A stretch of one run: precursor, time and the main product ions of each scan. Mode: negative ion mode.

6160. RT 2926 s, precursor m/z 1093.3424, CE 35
strong (>30%): 917.0645 1074.4196

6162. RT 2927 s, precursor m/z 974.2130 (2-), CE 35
strong (>30%): 349.0441 625.5897 799.7355 946.5007

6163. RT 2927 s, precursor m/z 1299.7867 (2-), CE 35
strong (>30%): 605.1721
weak (<5%): 648.7915 1210.6724 1254.6249

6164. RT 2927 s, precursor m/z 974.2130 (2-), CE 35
strong (>30%): 607.4124 625.2225 637.5034
medium (5-30%): 493.3619 589.4467 650.4914 915.1916 945.2974

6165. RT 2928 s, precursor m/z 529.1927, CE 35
strong (>30%): 227.2523 234.9313 307.3119 397.1763 455.0928 469.3735 488.3392 511.4070
medium (5-30%): 486.2239 487.2686

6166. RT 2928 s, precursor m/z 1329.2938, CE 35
strong (>30%): 679.3954 1080.3182 1240.5222

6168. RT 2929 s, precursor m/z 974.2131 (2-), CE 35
strong (>30%): 445.4291 625.4228 957.6516

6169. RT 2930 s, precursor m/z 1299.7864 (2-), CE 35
strong (>30%): 605.1456
weak (<5%): 563.2164 648.8748 1210.7144 1254.6404

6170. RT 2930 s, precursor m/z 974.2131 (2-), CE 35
strong (>30%): 607.3185 625.2343 639.3289 667.7047 769.6063 957.4024
medium (5-30%): 349.1246 535.2627 565.4688 638.0182 732.8544 915.4540 939.3550 942.6397

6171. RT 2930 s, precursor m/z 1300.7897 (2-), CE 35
strong (>30%): 605.1678 606.1913
medium (5-30%): 1211.7646 1255.7769
weak (<5%): 648.7953 649.7195

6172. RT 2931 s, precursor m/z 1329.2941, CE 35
strong (>30%): 605.9808 634.7249 781.1339 992.3470 1077.4110 1109.6699

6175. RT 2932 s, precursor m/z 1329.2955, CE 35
strong (>30%): 605.3477 635.2625
medium (5-30%): 563.1944 669.2183 679.3660 977.6934 1189.5239 1240.7360

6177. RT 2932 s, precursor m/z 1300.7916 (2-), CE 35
strong (>30%): 605.2294 606.1767
medium (5-30%): 1211.7190 1255.7560
weak (<5%): 563.3247 648.7614 649.7649

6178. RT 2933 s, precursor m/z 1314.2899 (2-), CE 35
strong (>30%): 1262.5497 1270.1958

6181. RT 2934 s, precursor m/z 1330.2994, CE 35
strong (>30%): 605.1052 635.2412
medium (5-30%): 563.1766 678.6094 1240.6367
weak (<5%): 649.0635 1283.4929 1284.7617

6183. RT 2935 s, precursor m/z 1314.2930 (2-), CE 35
strong (>30%): 682.1396 977.1204 1296.4525

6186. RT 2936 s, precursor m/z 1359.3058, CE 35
strong (>30%): 1151.5635

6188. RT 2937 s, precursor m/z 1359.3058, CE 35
strong (>30%): 635.1634
medium (5-30%): 488.3313 593.2621 605.2644 898.2483 1015.5370 1271.9969

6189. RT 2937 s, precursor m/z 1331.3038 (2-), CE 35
strong (>30%): 605.1623 606.1543 635.1846 636.2399
medium (5-30%): 678.9840 679.9630 1241.6418 1285.6204
weak (<5%): 649.7119

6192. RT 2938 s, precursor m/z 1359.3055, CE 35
strong (>30%): 872.1467 1314.2773

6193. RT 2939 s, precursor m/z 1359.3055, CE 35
strong (>30%): 635.1821
medium (5-30%): 502.9371 593.0538 1314.4050
weak (<5%): 635.8218 639.9115 678.6885 1315.2705

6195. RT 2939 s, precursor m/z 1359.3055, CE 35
strong (>30%): 635.1193 636.2637
medium (5-30%): 593.3815 678.8753 1271.4248 1315.5049
weak (<5%): 680.0002 1145.8970

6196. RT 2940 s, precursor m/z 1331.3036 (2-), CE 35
strong (>30%): 605.1723 606.1521 635.3491 636.3001
medium (5-30%): 649.4614 678.3141 679.8488 1242.0977 1285.7582 1311.7527
weak (<5%): 471.4833 502.7549 594.2953 1270.2847

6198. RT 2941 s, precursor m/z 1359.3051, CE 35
strong (>30%): 635.1801 636.1903
medium (5-30%): 678.6796 679.9139 1315.2126

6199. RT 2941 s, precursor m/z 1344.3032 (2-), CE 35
strong (>30%): 1300.8567

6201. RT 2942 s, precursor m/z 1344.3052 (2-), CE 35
strong (>30%): 1213.3630 1301.4895 1327.1864

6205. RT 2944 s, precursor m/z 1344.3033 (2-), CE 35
strong (>30%): 1314.4368

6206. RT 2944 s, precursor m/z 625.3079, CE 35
strong (>30%): 449.3210
medium (5-30%): 563.3721 607.3246
weak (<5%): 581.4556

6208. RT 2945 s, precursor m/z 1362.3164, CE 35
strong (>30%): 501.3620 563.2100 637.2615 680.4119 1200.3286 1238.7878 1329.2590
medium (5-30%): 512.1373 635.4857 679.0361 681.1925 1199.7253

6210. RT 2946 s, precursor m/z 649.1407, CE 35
strong (>30%): 473.2794 588.4801 606.3333 630.2730 631.4877
medium (5-30%): 235.1563 276.2070 284.2927 299.2056 309.1434 310.1304 313.3851 442.2356 449.5364 469.3107 472.2964 487.3630 499.3627 506.4485 517.2283 545.0858 547.3772 556.2853 563.5114 569.2250 586.4905 589.2481 600.4373 605.4389 607.3543 612.3654 613.3036 616.3398
weak (<5%): 365.1107 415.2686 529.3736

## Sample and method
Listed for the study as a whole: Petroselinum crispum, blank sample
Mass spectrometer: LTQ-FT (Thermo Fisher Scientific)
Sample: tissue: shoot; organism: Petroselinum crispum; cultivar: Paramount; treatment: greenhouse grown, 34S labeled
Dataset: LC-MS analysis of parsley
